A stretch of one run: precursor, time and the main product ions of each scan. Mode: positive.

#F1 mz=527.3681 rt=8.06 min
[150.1294,9.9]
[203.1067,13.5]
[209.0634,14.2]
[231.0874,11.6]
[267.1206,8.6]
[288.9218,10.3]
[296.9330,12.0]
[300.2068,9.0]
[304.8488,12.9]
[320.8857,11.8]
[321.9097,10.7]
[324.8936,11.2]
[342.9016,9.4]
[355.2123,11.6]
[355.2761,12.2]
[360.2526,11.8]
[415.8684,9.4]
[421.8804,9.7]
[461.2275,23.0]
[513.7582,8.8]
[525.2982,9.0]
[527.3746,100.0]

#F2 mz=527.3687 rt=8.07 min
[150.1221,9.1]
[193.1543,9.9]
[200.9456,8.1]
[233.1129,9.9]
[237.1901,7.1]
[257.1962,15.6]
[261.1853,12.2]
[264.1236,9.5]
[300.9004,11.6]
[303.1969,9.7]
[304.1890,6.1]
[325.8855,12.2]
[361.2771,7.1]
[375.1854,9.9]
[383.2309,6.3]
[429.2583,7.3]
[440.8103,7.5]
[457.2995,10.3]
[467.7300,6.5]
[478.8484,12.2]
[525.2527,8.7]
[527.3752,100.0]

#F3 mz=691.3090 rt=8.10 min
[200.9574,18.8]
[226.9509,34.8]
[261.1950,16.9]
[264.9265,15.7]
[269.1053,13.8]
[284.0242,14.7]
[347.7355,14.1]
[348.1810,13.8]
[351.1917,20.7]
[352.8983,16.6]
[371.2216,13.8]
[404.9107,18.8]
[413.9026,15.7]
[419.8760,16.6]
[447.3445,17.6]
[477.3299,16.0]
[497.3499,18.8]
[522.8474,17.6]
[549.2854,21.6]
[565.9591,15.1]
[635.3826,16.6]
[691.3144,100.0]

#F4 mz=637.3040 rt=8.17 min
[158.0555,5.1]
[158.9625,8.7]
[164.9176,5.1]
[177.1551,6.0]
[226.9500,17.8]
[337.0237,19.6]
[359.2841,5.6]
[363.9315,5.8]
[389.8883,5.4]
[393.0804,21.6]
[449.1429,7.2]
[525.1796,27.4]
[526.1821,12.2]
[527.1874,6.6]
[552.2674,7.2]
[579.0792,5.2]
[581.0636,5.2]
[581.2415,100.0]
[582.2462,36.5]
[583.2543,6.9]
[635.2706,7.6]
[637.3073,30.6]

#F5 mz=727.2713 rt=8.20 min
[107.0841,7.6]
[138.0598,8.0]
[203.1425,7.7]
[226.9584,7.7]
[231.2103,8.0]
[375.2249,8.3]
[384.8746,7.4]
[395.2512,6.4]
[398.8917,7.6]
[401.2204,6.9]
[452.2338,6.2]
[466.8712,7.8]
[479.1898,6.4]
[486.1506,6.3]
[524.1830,7.8]
[649.1985,6.6]
[659.2887,100.0]
[660.2859,42.7]
[661.2962,20.2]
[677.2877,7.6]
[677.3285,6.6]
[727.2697,17.2]

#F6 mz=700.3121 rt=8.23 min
[216.9309,10.2]
[226.9499,21.4]
[246.9458,11.0]
[272.9115,8.2]
[290.9339,11.4]
[292.9163,7.7]
[312.9558,8.0]
[340.2523,8.3]
[362.9195,8.2]
[364.9394,7.8]
[427.1655,8.2]
[433.3239,7.8]
[495.3574,8.7]
[582.2461,12.7]
[646.3991,8.0]
[658.4824,8.5]
[659.1655,10.0]
[659.2888,100.0]
[659.3710,14.0]
[660.2944,37.4]
[661.2855,16.7]
[664.1068,8.9]

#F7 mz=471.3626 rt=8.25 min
[90.9770,10.3]
[137.0985,17.5]
[190.1123,18.4]
[197.1573,18.4]
[200.9512,23.9]
[201.0466,9.5]
[222.1533,10.3]
[236.9106,9.2]
[263.1341,12.4]
[267.0614,7.5]
[345.2227,8.6]
[402.3106,9.8]
[469.3055,10.9]
[471.3643,100.0]

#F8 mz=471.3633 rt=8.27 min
[150.0654,9.1]
[158.9678,11.0]
[173.0787,9.3]
[195.0389,5.4]
[200.0627,9.5]
[200.9510,23.3]
[205.0762,7.3]
[243.9056,8.0]
[267.1260,12.7]
[298.3018,8.4]
[308.8812,5.2]
[357.1716,9.7]
[401.2927,9.1]
[401.3246,8.9]
[402.2980,7.3]
[437.2098,5.2]
[437.2514,9.9]
[469.3047,7.6]
[471.3639,100.0]

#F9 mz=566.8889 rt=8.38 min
[158.9631,9.0]
[162.9516,8.4]
[164.1045,14.2]
[165.0517,8.6]
[185.1285,11.5]
[201.9498,8.6]
[226.9484,100.0]
[227.9442,9.6]
[297.9367,12.3]
[298.1429,9.9]
[310.9229,8.8]
[327.2176,10.5]
[335.2877,9.4]
[345.1326,8.4]
[363.1647,8.2]
[364.1666,9.2]
[415.8414,12.3]
[437.2378,9.6]
[499.3545,7.6]
[533.4086,8.4]
[560.8109,8.2]
[565.3461,10.3]

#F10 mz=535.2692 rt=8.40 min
[128.9483,6.2]
[158.9626,5.8]
[175.9467,6.2]
[184.8796,5.3]
[193.9340,5.6]
[217.1180,7.7]
[262.9212,20.1]
[263.2786,8.8]
[263.9184,7.9]
[317.2154,6.2]
[362.9375,6.6]
[372.8930,6.6]
[391.2847,5.4]
[447.2183,6.3]
[461.2250,5.7]
[476.4404,6.2]
[505.2114,5.8]
[508.2856,8.6]
[526.5687,8.5]
[533.2501,6.7]
[533.4321,7.3]
[535.2708,100.0]

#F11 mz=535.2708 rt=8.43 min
[107.0946,11.5]
[175.1428,18.9]
[194.9362,17.0]
[262.9198,15.4]
[335.2159,11.9]
[392.2979,10.9]
[413.3061,14.1]
[429.3970,15.7]
[447.1660,15.7]
[447.2250,11.9]
[460.3374,15.7]
[491.2904,15.7]
[498.3186,13.8]
[500.2816,19.9]
[506.2553,17.0]
[507.2723,13.1]
[518.2616,10.3]
[532.3445,10.6]
[533.3735,11.5]
[533.4195,15.4]
[533.4701,10.9]
[535.2742,100.0]

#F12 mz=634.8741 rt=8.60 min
[158.9598,11.9]
[173.0768,10.0]
[200.9569,14.7]
[226.9519,100.0]
[267.0882,15.3]
[276.9315,11.4]
[279.1217,14.7]
[294.9395,43.6]
[303.9426,13.3]
[333.0780,11.9]
[352.9019,11.9]
[362.9287,51.1]
[362.9700,12.5]
[366.3067,10.6]
[428.8873,9.4]
[430.9146,16.4]
[431.9303,12.2]
[460.3647,10.3]
[565.3342,10.3]
[574.3989,10.0]
[631.4456,10.6]
[631.4856,13.6]

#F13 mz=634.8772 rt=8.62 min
[100.1214,13.3]
[158.9658,15.8]
[165.1319,17.9]
[166.0949,12.7]
[166.1232,15.6]
[226.9509,100.0]
[227.9486,14.4]
[250.9971,14.7]
[294.9388,11.8]
[312.9177,13.5]
[330.1203,21.0]
[363.8574,14.7]
[365.9102,15.6]
[381.3004,12.7]
[393.3245,11.2]
[476.2211,11.8]
[517.3141,16.4]
[533.2737,15.3]
[566.2945,13.3]
[576.7473,15.0]
[581.2632,13.8]
[632.5005,11.5]

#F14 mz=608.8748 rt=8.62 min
[158.9621,13.3]
[175.0722,12.3]
[197.9744,11.6]
[200.9518,100.0]
[201.9598,11.4]
[221.9431,16.1]
[226.9493,22.8]
[239.1125,8.8]
[249.1152,17.3]
[249.1434,10.7]
[251.1359,10.7]
[270.9822,11.8]
[303.1656,13.0]
[307.1358,11.4]
[336.9240,12.8]
[339.0500,9.7]
[341.2890,10.2]
[372.9063,9.0]
[404.9101,8.8]
[447.2766,12.3]
[461.3682,9.5]
[549.2986,10.2]

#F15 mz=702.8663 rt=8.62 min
[218.9174,13.7]
[226.9508,100.0]
[273.2146,13.5]
[294.9397,23.2]
[362.9238,15.3]
[363.9295,10.2]
[367.9040,8.6]
[371.2441,8.1]
[377.8844,12.0]
[389.2106,10.9]
[421.8965,8.4]
[430.8922,11.2]
[430.9253,8.9]
[488.9036,14.2]
[489.8810,10.4]
[498.8238,8.1]
[561.2572,10.9]
[570.4318,11.5]
[635.8182,10.4]
[641.2798,14.8]
[699.8623,8.9]
[699.9887,16.3]

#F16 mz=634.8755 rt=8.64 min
[106.9527,9.2]
[158.9642,34.1]
[200.9540,9.2]
[213.0098,6.3]
[221.1405,7.3]
[226.9513,100.0]
[227.2672,9.2]
[280.9000,12.9]
[294.8550,7.5]
[294.9336,15.9]
[297.9215,10.2]
[301.1317,12.4]
[347.2567,10.6]
[362.9384,11.0]
[363.9526,8.2]
[387.2542,6.5]
[436.8413,11.8]
[455.8621,7.8]
[517.3307,10.0]
[520.0930,11.0]
[545.3973,6.9]
[601.2247,7.6]

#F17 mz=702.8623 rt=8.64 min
[158.9636,29.1]
[184.0643,14.0]
[200.9568,17.2]
[226.9513,100.0]
[294.9398,36.4]
[315.2205,11.9]
[336.9318,13.7]
[352.8943,11.1]
[362.9307,25.1]
[363.9412,18.1]
[377.1655,12.1]
[425.2063,15.9]
[430.9128,10.8]
[459.2721,11.3]
[488.1695,13.2]
[572.8543,10.5]
[634.5342,12.9]
[635.4124,16.2]
[636.3559,11.3]
[667.3643,11.6]
[699.3839,14.0]
[699.4523,11.3]

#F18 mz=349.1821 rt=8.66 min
[142.0717,15.8]
[315.2390,8.9]
[346.7083,9.6]
[347.2236,13.7]
[349.1844,100.0]

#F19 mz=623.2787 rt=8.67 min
[142.9378,24.0]
[200.9557,39.9]
[216.9229,23.6]
[217.9441,21.0]
[226.9510,20.2]
[282.8817,21.9]
[285.9292,22.8]
[294.9441,20.2]
[331.9204,21.9]
[513.3752,22.3]
[523.2299,20.6]
[545.2623,97.8]
[546.2602,49.8]
[558.3387,21.9]
[572.9262,21.9]
[573.2532,73.4]
[575.2580,21.0]
[600.7177,57.1]
[605.2786,100.0]
[606.2778,62.7]
[617.3426,20.6]
[621.3876,42.9]

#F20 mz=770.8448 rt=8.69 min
[226.2571,15.4]
[226.9516,100.0]
[227.9607,16.3]
[294.9381,19.9]
[362.9235,32.6]
[371.2480,16.6]
[401.1904,16.3]
[410.4556,14.5]
[411.4884,15.7]
[424.9184,16.0]
[428.8580,13.6]
[431.8596,13.3]
[461.1076,19.6]
[488.1208,18.7]
[495.3098,16.6]
[495.8281,13.3]
[543.4002,16.9]
[547.0342,13.0]
[637.2845,17.2]
[645.7985,13.6]
[726.2363,13.9]
[767.5247,29.3]

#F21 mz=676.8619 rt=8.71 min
[158.9706,16.0]
[200.9520,18.8]
[226.9464,37.8]
[268.9349,20.8]
[310.1668,14.6]
[321.2416,17.0]
[329.1840,22.2]
[336.9245,100.0]
[404.9138,56.9]
[406.9265,16.7]
[410.4630,24.0]
[444.1877,17.0]
[446.9015,15.6]
[447.8949,26.0]
[466.7910,15.6]
[469.9568,18.1]
[472.9060,27.4]
[498.9006,16.3]
[555.2798,18.8]
[593.8628,19.4]
[673.4381,15.6]
[675.0504,15.3]

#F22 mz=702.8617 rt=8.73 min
[158.9635,21.6]
[200.9449,7.7]
[226.9522,100.0]
[232.9024,9.2]
[294.9402,12.2]
[339.2617,10.2]
[357.1982,9.0]
[361.3325,10.4]
[362.9225,20.0]
[362.9763,12.2]
[363.9324,9.8]
[371.8800,9.0]
[385.2269,11.4]
[397.3399,8.3]
[417.8704,9.8]
[430.9205,18.1]
[453.2680,7.7]
[488.9773,11.4]
[633.3751,9.6]
[659.2917,22.2]
[678.2749,7.9]
[699.4921,11.4]

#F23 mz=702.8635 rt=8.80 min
[135.0049,16.6]
[158.9633,25.2]
[200.9510,10.8]
[226.9525,100.0]
[227.9498,13.4]
[229.9843,15.1]
[288.9168,11.6]
[294.8684,9.8]
[294.9386,22.7]
[295.9365,10.6]
[307.1393,10.6]
[348.2139,14.4]
[362.9272,36.3]
[397.3171,10.3]
[430.9214,17.6]
[438.8898,9.6]
[515.3152,11.1]
[545.4107,9.8]
[637.2744,12.6]
[699.4885,10.1]
[700.2151,16.1]
[700.3994,10.6]

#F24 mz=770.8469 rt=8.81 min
[158.9658,11.9]
[160.9644,14.4]
[226.9510,100.0]
[244.9612,13.1]
[267.1432,14.9]
[294.9402,25.2]
[356.9095,10.4]
[362.9279,31.6]
[424.9187,10.9]
[430.9127,31.1]
[432.9272,18.9]
[451.1277,17.9]
[495.2255,14.4]
[497.3581,16.7]
[515.9751,14.1]
[549.2566,10.1]
[625.8661,9.6]
[637.3146,16.4]
[732.9988,11.4]
[767.4253,15.7]
[767.6514,10.6]
[768.6221,11.1]

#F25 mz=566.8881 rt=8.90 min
[90.9770,20.0]
[158.9655,37.2]
[226.9514,100.0]
[226.9906,13.6]
[228.9559,10.5]
[229.0793,5.6]
[239.1275,14.7]
[247.9256,12.2]
[320.0227,9.6]
[327.1757,7.6]
[345.2745,6.9]
[355.2752,11.1]
[409.3065,10.7]
[438.7806,11.1]
[446.3503,8.7]
[479.1650,8.0]
[491.4055,10.9]
[505.2621,10.7]
[527.1230,11.6]
[532.3530,25.2]
[532.8593,24.7]
[564.3818,10.0]

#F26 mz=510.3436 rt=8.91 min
[193.1238,15.6]
[200.9484,9.1]
[214.9486,7.9]
[226.9528,12.9]
[236.9449,10.3]
[310.9389,15.0]
[311.8907,8.2]
[323.1427,9.6]
[335.1617,7.2]
[381.3045,7.7]
[391.2827,14.3]
[441.3325,8.4]
[445.3427,10.7]
[451.8256,10.3]
[464.2799,10.3]
[469.1425,13.8]
[469.3367,11.2]
[483.8039,7.5]
[493.2568,8.9]
[493.3232,13.3]
[508.3230,8.4]
[510.3491,100.0]

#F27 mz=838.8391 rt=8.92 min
[158.9604,13.8]
[226.9476,11.2]
[228.9564,8.4]
[275.2019,11.2]
[294.9333,19.4]
[361.9354,7.8]
[362.9315,30.2]
[364.9365,10.6]
[430.9163,100.0]
[431.9176,13.8]
[432.0044,11.4]
[498.9015,23.3]
[525.2616,8.4]
[553.8889,8.0]
[566.8896,9.7]
[569.8286,11.9]
[608.8710,9.5]
[634.8404,9.3]
[634.8805,8.4]
[635.2516,9.3]
[644.9745,9.3]
[696.1505,8.9]

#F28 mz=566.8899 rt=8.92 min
[158.9637,26.7]
[159.9687,7.4]
[161.2019,6.3]
[200.9539,8.5]
[213.1492,6.2]
[226.9506,100.0]
[228.9564,8.0]
[294.9352,10.0]
[298.0348,8.5]
[309.2077,8.5]
[319.2442,9.3]
[374.9770,7.4]
[375.3201,6.3]
[407.2846,8.9]
[449.2910,7.7]
[489.2252,6.8]
[491.4419,7.1]
[504.2527,8.5]
[505.2453,7.1]
[532.3525,15.9]
[565.2844,8.2]
[565.3385,6.5]

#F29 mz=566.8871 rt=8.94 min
[158.9639,54.1]
[220.9331,10.6]
[221.1136,9.4]
[225.9069,9.4]
[226.9510,100.0]
[227.9510,8.5]
[229.1369,6.7]
[229.7368,8.1]
[263.1312,7.7]
[294.9333,11.0]
[330.1239,8.3]
[385.2473,6.4]
[411.2905,6.2]
[420.3158,6.9]
[503.2339,8.1]
[505.3747,11.4]
[532.3555,10.2]
[533.3472,10.4]
[564.2455,7.1]
[564.3590,6.4]
[565.3088,6.2]
[565.3665,7.9]

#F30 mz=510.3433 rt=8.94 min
[158.9658,100.0]
[215.0535,92.6]
[221.1018,64.8]
[226.9430,55.5]
[251.2115,77.7]
[260.8570,70.4]
[282.3157,31.5]
[305.1717,68.5]
[305.9510,51.8]
[306.8916,66.7]
[307.1776,74.1]
[329.2421,61.1]
[352.9201,68.5]
[371.1750,96.3]
[447.1334,61.1]
[451.2502,33.3]
[479.3488,83.3]
[494.5170,37.0]
[496.5283,53.7]
[506.3236,38.9]
[507.3317,62.9]
[508.2690,92.6]

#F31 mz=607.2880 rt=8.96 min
[129.9871,3.4]
[158.9674,6.2]
[171.0975,4.0]
[200.9502,31.6]
[226.9524,13.0]
[232.9817,3.7]
[267.0648,5.4]
[268.9487,3.8]
[336.9265,9.3]
[395.8582,4.6]
[459.2123,3.7]
[469.1807,3.4]
[471.2780,4.2]
[479.3092,3.9]
[491.2558,3.7]
[535.3111,3.4]
[547.2657,6.7]
[548.2780,8.2]
[550.2967,4.6]
[574.2736,3.4]
[604.7618,3.8]
[607.2943,100.0]

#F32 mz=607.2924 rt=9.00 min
[129.9883,12.4]
[140.9517,10.3]
[158.9641,11.9]
[200.9507,100.0]
[201.1966,16.0]
[219.1354,13.7]
[222.0084,12.1]
[226.9402,10.6]
[235.1225,9.5]
[242.9469,11.9]
[265.9594,22.4]
[270.9823,14.4]
[298.9115,10.3]
[312.3266,13.1]
[321.2957,12.4]
[335.0419,13.7]
[336.9275,15.5]
[337.9333,14.4]
[419.3129,13.1]
[529.3929,10.6]
[604.2390,12.1]
[605.2677,10.1]

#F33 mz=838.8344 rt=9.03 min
[157.0565,16.1]
[158.9627,17.7]
[173.0812,12.7]
[184.0770,13.0]
[226.9522,69.2]
[251.9525,14.4]
[294.9398,22.2]
[362.9277,54.6]
[363.9254,26.3]
[430.3537,17.5]
[430.9159,100.0]
[431.9280,14.4]
[437.1762,14.1]
[481.7640,14.4]
[498.9052,36.8]
[500.0406,16.3]
[500.9088,13.0]
[566.8942,45.4]
[618.1901,14.1]
[654.9213,13.6]
[693.8757,16.6]
[836.5485,15.2]

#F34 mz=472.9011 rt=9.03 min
[158.9615,3.9]
[200.9511,100.0]
[201.9587,11.3]
[203.9547,13.3]
[226.9506,18.1]
[270.9713,18.1]
[273.8356,8.4]
[335.8899,16.2]
[336.9102,17.5]
[337.3614,12.9]
[362.9265,14.2]
[363.2147,16.8]
[405.1809,9.7]
[405.2731,21.0]
[407.2708,11.3]
[429.0500,9.4]
[466.7469,5.2]
[467.6674,11.7]
[470.1714,12.6]
[471.1126,9.1]
[471.1946,11.7]
[471.3500,26.2]

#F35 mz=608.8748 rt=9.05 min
[119.0817,17.3]
[135.0001,16.4]
[160.9642,15.2]
[200.9504,100.0]
[202.9702,22.4]
[226.9522,19.1]
[243.9434,15.8]
[265.9669,15.8]
[268.9354,13.1]
[281.1764,12.2]
[294.9501,13.7]
[332.2568,12.5]
[336.9327,17.9]
[337.9474,17.6]
[389.3241,14.9]
[431.2016,13.4]
[446.9226,20.9]
[531.9595,12.2]
[541.3369,13.7]
[547.2587,28.1]
[548.2770,25.1]
[607.2939,59.4]

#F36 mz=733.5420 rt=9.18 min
[158.9636,13.0]
[200.9570,5.3]
[226.9487,14.6]
[228.9507,5.1]
[281.1638,5.9]
[294.9408,6.9]
[307.9565,4.8]
[310.9183,6.0]
[329.2428,7.4]
[336.9186,7.0]
[360.3172,5.1]
[361.3303,7.0]
[379.9112,5.5]
[385.2520,8.9]
[390.6812,5.4]
[393.2990,100.0]
[393.3607,6.8]
[394.3024,36.7]
[394.8977,5.3]
[395.3051,9.2]
[430.9119,10.0]
[451.1962,5.3]

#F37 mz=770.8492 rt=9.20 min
[158.9630,22.8]
[174.9300,20.4]
[197.9745,17.0]
[200.9454,15.7]
[226.9520,100.0]
[227.9566,26.2]
[233.1947,15.4]
[294.9453,34.6]
[297.2313,14.8]
[360.3331,16.7]
[362.9272,80.9]
[363.9295,18.8]
[365.0314,18.2]
[393.2929,29.3]
[394.2942,19.1]
[396.3062,22.5]
[399.2142,17.6]
[401.1757,15.1]
[427.8776,17.0]
[430.9124,75.6]
[498.9128,22.2]
[633.2816,21.0]

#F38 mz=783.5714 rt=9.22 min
[158.9555,2.4]
[174.9612,2.6]
[200.9506,2.6]
[217.8376,3.4]
[226.9463,2.5]
[301.1601,2.2]
[310.9366,2.4]
[362.9436,2.8]
[379.9156,2.5]
[393.2974,100.0]
[394.2997,33.9]
[396.3237,2.7]
[396.4797,2.2]
[409.2730,3.8]
[412.3116,2.1]
[413.2648,84.0]
[413.3409,3.1]
[414.2722,22.5]
[415.3115,4.8]
[431.2757,2.4]
[434.3188,2.4]
[514.8860,2.1]

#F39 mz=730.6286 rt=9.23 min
[181.1593,6.3]
[200.9506,7.7]
[218.9228,6.0]
[226.9503,28.2]
[242.9185,5.5]
[279.2306,6.4]
[304.9696,6.4]
[320.8884,5.3]
[321.9124,6.3]
[326.8985,4.7]
[361.1852,5.8]
[362.9272,4.7]
[363.3443,5.0]
[374.9067,5.0]
[393.2980,100.0]
[393.3434,6.3]
[394.2990,32.6]
[395.3010,10.0]
[396.7730,6.4]
[601.4963,5.0]
[727.4098,5.1]
[728.4559,5.7]

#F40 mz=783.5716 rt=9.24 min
[226.9471,4.7]
[243.9399,5.3]
[260.8917,4.7]
[307.3652,4.1]
[310.9232,4.5]
[362.9345,4.5]
[364.9316,4.1]
[390.9864,4.0]
[393.2986,100.0]
[394.2976,42.6]
[411.2637,4.1]
[413.2654,63.8]
[414.2696,15.8]
[417.7646,5.1]
[420.8822,4.9]
[431.2837,4.5]
[442.8753,4.4]
[446.8715,5.2]
[457.3660,5.4]
[495.2862,4.0]
[511.9177,4.7]
[556.8560,4.5]

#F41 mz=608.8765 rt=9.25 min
[158.9604,9.1]
[165.1546,13.8]
[198.9749,10.1]
[200.9516,100.0]
[201.9542,13.0]
[215.0851,9.1]
[226.9516,23.2]
[235.1157,9.6]
[242.9370,11.8]
[265.9581,12.6]
[268.9427,12.6]
[296.9492,14.0]
[299.1894,9.4]
[310.9310,22.2]
[336.9243,19.7]
[378.9520,10.8]
[393.2794,11.1]
[394.2937,9.4]
[406.9581,11.1]
[494.2282,14.0]
[513.3190,13.3]
[547.2887,10.1]

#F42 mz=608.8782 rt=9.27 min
[129.9860,20.6]
[158.9633,17.0]
[200.9531,100.0]
[201.9440,18.7]
[226.9479,30.2]
[243.9436,14.5]
[270.9724,19.3]
[302.1407,15.4]
[310.9321,30.5]
[317.8977,16.1]
[336.8584,15.1]
[336.9288,30.5]
[337.9441,15.4]
[339.1526,18.7]
[350.2296,14.8]
[376.1493,17.0]
[391.9560,21.2]
[394.3118,24.8]
[404.9189,14.1]
[446.8810,15.8]
[548.4593,16.7]
[607.2266,14.5]

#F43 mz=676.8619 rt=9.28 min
[158.9667,13.6]
[200.9500,100.0]
[226.9487,49.6]
[227.9443,13.4]
[228.9472,11.7]
[243.9561,13.4]
[253.9729,9.8]
[264.9293,10.2]
[294.9333,11.1]
[309.2495,12.8]
[336.9263,62.7]
[337.9222,14.9]
[338.9254,10.9]
[389.2145,9.8]
[393.2889,10.6]
[394.2956,13.8]
[401.2301,11.9]
[438.4994,11.5]
[469.1333,11.3]
[563.2675,10.2]
[604.4589,11.9]
[621.2988,10.2]

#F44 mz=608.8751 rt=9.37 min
[158.9606,11.3]
[171.8951,9.7]
[174.9326,10.5]
[200.9512,100.0]
[201.9581,12.0]
[226.9480,22.1]
[230.9269,9.5]
[237.1007,13.2]
[237.1622,9.1]
[265.9625,17.1]
[268.9490,12.0]
[268.9808,10.5]
[270.9919,9.1]
[279.1612,16.1]
[321.1278,14.0]
[336.9232,19.8]
[375.9406,12.4]
[379.2822,9.9]
[389.2419,9.5]
[404.9164,12.6]
[434.3693,11.1]
[607.3246,9.3]

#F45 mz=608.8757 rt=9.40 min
[158.9644,8.8]
[197.9759,8.6]
[200.9504,100.0]
[201.9581,10.4]
[202.9523,8.6]
[226.9552,22.5]
[227.9530,20.4]
[246.0322,9.0]
[265.9651,10.2]
[268.9333,10.0]
[269.9722,12.7]
[269.9951,11.5]
[288.9196,12.1]
[309.1599,9.6]
[336.9244,12.9]
[337.9308,13.1]
[374.9088,9.4]
[396.9376,8.8]
[514.8826,9.0]
[521.3337,14.3]
[588.1794,9.4]
[605.4730,11.2]

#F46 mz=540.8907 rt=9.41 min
[90.9822,7.3]
[129.9874,11.9]
[135.0017,8.3]
[158.9620,23.4]
[166.9953,7.6]
[173.0780,9.5]
[174.9469,10.3]
[181.0888,9.2]
[200.9508,100.0]
[201.9567,9.5]
[204.0251,9.2]
[226.9466,17.6]
[265.9651,9.0]
[269.9297,10.5]
[281.2849,7.5]
[352.1779,8.0]
[378.9155,7.0]
[394.3091,8.0]
[452.2751,8.5]
[524.2456,7.8]
[539.2521,8.3]
[539.3585,7.3]

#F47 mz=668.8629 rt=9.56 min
[200.9433,13.2]
[226.9512,100.0]
[277.1840,13.8]
[280.1341,23.8]
[307.9501,16.9]
[336.9144,14.7]
[350.8793,15.7]
[352.9027,13.8]
[362.9286,27.9]
[364.9300,13.5]
[379.9041,13.2]
[394.9027,15.7]
[396.8822,16.3]
[401.9444,18.8]
[430.9212,30.4]
[473.9107,16.0]
[498.9367,19.8]
[500.9926,13.2]
[633.4340,14.7]
[634.8712,13.5]
[634.9059,16.0]
[665.4651,12.5]

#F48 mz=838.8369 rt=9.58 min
[158.9654,10.8]
[200.9567,8.1]
[226.9501,72.4]
[228.9503,12.6]
[294.9376,21.1]
[295.9426,9.1]
[313.1502,12.2]
[336.9243,8.7]
[362.9265,44.9]
[393.3059,11.4]
[430.9181,100.0]
[431.9214,21.7]
[439.9622,10.1]
[448.8861,13.3]
[498.9061,14.9]
[499.9036,14.7]
[566.8810,17.0]
[567.9062,8.7]
[637.2998,8.7]
[707.8544,9.7]
[770.8366,8.3]
[770.8776,10.6]

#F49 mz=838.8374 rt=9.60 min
[158.9602,21.3]
[200.9615,16.3]
[226.9503,80.3]
[294.9281,23.2]
[299.0789,11.7]
[336.9302,14.5]
[362.9237,100.0]
[363.9273,11.7]
[419.3520,14.0]
[430.7955,11.2]
[430.9128,76.1]
[431.9170,13.1]
[496.8059,14.2]
[497.3562,12.2]
[498.8972,26.1]
[514.8751,12.4]
[523.2361,11.9]
[566.8865,27.8]
[567.8940,18.6]
[635.3542,12.6]
[764.8278,12.2]
[770.8167,13.8]

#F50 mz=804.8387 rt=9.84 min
[158.9630,13.7]
[226.9485,100.0]
[242.9347,14.0]
[265.9615,15.2]
[294.9471,14.6]
[336.9271,14.3]
[341.1715,15.2]
[362.9321,14.6]
[379.9057,18.1]
[410.8589,18.4]
[422.8905,13.4]
[430.9127,48.4]
[431.9045,14.3]
[431.9280,26.5]
[469.9403,15.2]
[531.8823,13.7]
[566.8910,25.4]
[602.2153,14.0]
[634.8703,16.3]
[670.7511,14.9]
[702.8636,23.0]
[719.8682,13.4]

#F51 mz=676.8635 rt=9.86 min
[158.9632,35.9]
[200.9550,16.6]
[218.1000,11.7]
[226.9488,36.1]
[243.9380,11.2]
[265.9642,12.5]
[301.2150,11.2]
[319.1772,11.0]
[336.9277,100.0]
[401.9336,18.1]
[404.9174,27.2]
[406.9607,11.2]
[414.3242,11.0]
[433.1476,11.7]
[469.9455,11.2]
[472.9033,30.9]
[540.8902,13.2]
[573.4554,12.7]
[644.9099,12.1]
[673.4911,13.0]
[674.5151,11.4]
[674.5875,11.7]

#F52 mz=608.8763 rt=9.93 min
[135.0071,11.6]
[158.9627,16.5]
[172.0882,9.8]
[184.8858,12.0]
[200.9516,100.0]
[203.0695,12.0]
[226.9509,40.4]
[242.9243,13.7]
[243.9409,10.6]
[249.1527,9.2]
[265.9525,19.5]
[268.9220,11.0]
[268.9448,11.0]
[336.9279,39.0]
[338.8519,10.2]
[373.9483,13.0]
[407.2721,13.1]
[421.9166,10.0]
[503.1488,13.5]
[547.4992,12.7]
[573.3870,10.4]
[605.4229,9.8]

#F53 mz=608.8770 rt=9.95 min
[123.0384,16.4]
[158.9653,17.3]
[200.9496,100.0]
[201.9508,25.9]
[226.9490,35.8]
[242.9249,48.5]
[265.9633,54.3]
[268.9676,22.2]
[286.0126,19.4]
[295.1485,19.8]
[324.1949,17.3]
[333.9314,15.7]
[336.9268,90.4]
[358.9839,17.9]
[362.9250,19.1]
[404.9170,94.8]
[421.9002,16.7]
[431.9046,16.1]
[431.9335,15.4]
[472.9039,33.3]
[514.8762,16.4]
[606.4258,15.1]

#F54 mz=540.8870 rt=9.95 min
[48.0770,11.2]
[158.9666,28.7]
[162.9982,10.9]
[173.0869,18.5]
[197.9687,16.5]
[200.9505,100.0]
[221.9577,13.7]
[224.1066,11.2]
[226.9482,34.8]
[228.0776,11.7]
[230.9225,16.2]
[243.9485,12.4]
[268.9436,12.7]
[283.2761,11.2]
[294.8685,12.9]
[310.9315,11.7]
[336.9275,10.9]
[379.9179,14.7]
[497.2733,10.9]
[499.2769,14.0]
[537.5190,10.9]
[539.3616,11.4]

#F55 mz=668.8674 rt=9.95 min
[128.9533,12.7]
[158.9651,31.8]
[200.9482,20.8]
[226.9497,100.0]
[228.9511,10.9]
[229.9600,9.4]
[243.9496,14.6]
[265.9634,14.0]
[294.9411,17.2]
[311.2755,9.2]
[327.0428,10.1]
[340.9248,9.9]
[362.9252,36.5]
[404.8657,10.7]
[430.9083,18.9]
[430.9745,13.7]
[434.5308,10.5]
[456.9540,10.3]
[498.9043,9.9]
[560.8372,11.2]
[654.8468,10.1]
[665.4673,10.1]

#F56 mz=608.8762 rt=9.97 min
[158.9637,34.1]
[200.9503,100.0]
[201.9478,7.4]
[202.9526,7.2]
[226.9495,21.0]
[238.1199,8.4]
[239.9715,7.1]
[242.9301,11.7]
[245.9430,8.3]
[265.9615,14.5]
[270.9790,13.1]
[273.1714,6.6]
[334.9466,6.5]
[336.9266,11.8]
[339.9552,7.7]
[377.2264,6.9]
[452.8660,7.8]
[511.8912,7.4]
[515.3687,6.6]
[543.7473,9.5]
[564.5663,7.8]
[607.3317,8.4]

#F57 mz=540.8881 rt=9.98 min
[123.0405,11.0]
[135.0016,19.8]
[139.0746,9.8]
[158.9654,25.2]
[174.9534,11.7]
[197.9713,10.0]
[200.9501,100.0]
[201.9563,11.2]
[226.9485,43.3]
[282.2753,10.5]
[300.3130,14.9]
[301.1724,11.5]
[320.8600,10.0]
[336.9346,12.2]
[405.2180,10.0]
[409.2784,10.3]
[422.3620,10.0]
[453.2642,13.5]
[508.3222,12.7]
[538.2850,15.6]
[538.3265,12.0]
[539.3406,19.1]

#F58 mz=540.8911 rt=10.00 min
[129.9877,26.2]
[133.9850,8.4]
[158.9633,14.2]
[197.9805,6.4]
[200.9513,100.0]
[226.9519,7.5]
[227.0725,10.2]
[230.9274,5.5]
[242.9226,6.9]
[243.9379,6.9]
[244.9181,5.7]
[265.9610,6.7]
[267.0526,7.6]
[268.9717,7.8]
[270.9715,8.7]
[285.1323,5.7]
[306.1501,6.9]
[310.9359,5.8]
[362.9248,7.9]
[407.2893,7.0]
[441.2036,5.7]
[539.3217,5.5]

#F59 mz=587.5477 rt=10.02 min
[121.1034,6.7]
[134.9978,7.7]
[158.9681,9.5]
[197.9770,8.7]
[200.9569,10.3]
[226.9486,10.1]
[265.9705,8.3]
[318.8988,7.7]
[319.2401,6.9]
[333.9457,7.0]
[336.9279,13.5]
[362.9269,23.9]
[379.9022,6.7]
[407.9348,8.6]
[472.9052,6.9]
[489.4400,8.0]
[498.9172,7.7]
[549.3818,7.7]
[558.2617,7.2]
[585.4346,12.7]
[585.4731,8.0]
[587.5494,100.0]

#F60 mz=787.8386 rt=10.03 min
[158.9645,29.5]
[200.9507,13.4]
[226.9497,100.0]
[243.9386,20.9]
[294.9409,15.1]
[310.9299,21.9]
[312.9067,12.3]
[362.9309,24.2]
[375.9326,13.6]
[378.9087,21.9]
[379.9129,16.6]
[393.3002,15.1]
[422.8939,13.9]
[430.9105,24.2]
[446.8984,21.9]
[447.8971,32.7]
[476.8808,14.1]
[488.8897,12.6]
[529.9279,15.1]
[587.1887,13.4]
[592.8253,16.4]
[785.6085,23.2]

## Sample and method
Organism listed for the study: Scleractinia
MS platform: maXis
Preparation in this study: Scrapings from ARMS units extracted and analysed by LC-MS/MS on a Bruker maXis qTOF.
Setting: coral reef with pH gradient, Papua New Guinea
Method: maXis qTOF LC-MS
Material: ARMS unit scrapings
Title: Papua New Guinea pH gradient ARMS
